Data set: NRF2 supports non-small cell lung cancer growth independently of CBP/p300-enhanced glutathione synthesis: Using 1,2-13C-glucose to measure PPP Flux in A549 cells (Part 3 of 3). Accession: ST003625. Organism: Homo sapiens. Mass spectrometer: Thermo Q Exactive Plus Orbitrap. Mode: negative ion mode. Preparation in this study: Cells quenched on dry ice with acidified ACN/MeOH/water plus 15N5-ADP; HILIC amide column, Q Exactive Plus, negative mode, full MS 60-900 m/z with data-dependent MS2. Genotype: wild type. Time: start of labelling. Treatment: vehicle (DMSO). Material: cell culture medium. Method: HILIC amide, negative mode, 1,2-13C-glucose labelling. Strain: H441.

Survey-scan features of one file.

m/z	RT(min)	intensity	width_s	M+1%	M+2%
249.149	1.01	1.7e5	4	-	-
248.842	1.01	1.7e5	1	-	-
295.228	1.01	1.5e5	3	-	-
304.079	1.01	1.3e5	2	-	-
62.003	1.01	1.0e5	3	-	-
138.019	1.01	8.5e5	2	-	-
199.006	1.01	2.9e5	3	-	-
118.926	1.01	2.4e5	5	-	-
421.281	1.01	2.3e5	2	-	-
95.979	1.01	1.4e5	7	-	-
232.979	1.01	1.4e5	3	-	-
326.140	1.01	1.3e5	3	-	-
593.130	1.01	1.3e5	2	-	-
449.313	1.01	1.2e5	3	-	-
316.188	1.01	1.2e5	3	-	-
168.036	1.01	9.2e4	3	-	-
142.019	1.02	3.4e5	65	-	-
208.046	1.02	2.3e5	2	-	-
134.046	1.02	1.8e5	7	-	-
248.998	1.02	1.2e5	9	-	-
261.116	1.02	7.2e4	2	-	-
269.212	1.02	1.2e6	3	18	-
149.009	1.02	1.0e6	2	-	-
211.046	1.02	8.6e5	3	-	-
248.847	1.02	5.3e5	7	-	-
144.044	1.02	2.6e5	1	-	-
119.975	1.02	1.5e5	7	-	-
190.883	1.02	1.4e5	19	-	-
212.045	1.02	1.2e5	2	-	-
169.873	1.02	7.7e4	17	-	-
195.102	1.02	7.5e4	3	-	-
226.061	1.03	8.8e5	3	17	-
300.263	1.03	3.8e5	3	-	-
301.060	1.03	2.2e5	2	-	-
287.044	1.03	2.1e5	3	-	-
239.092	1.03	1.9e5	4	-	-
248.080	1.03	1.4e5	4	-	-
304.034	1.03	1.0e5	3	-	-
187.060	1.03	8.2e4	6	-	-
418.139	1.03	7.6e4	2	-	-
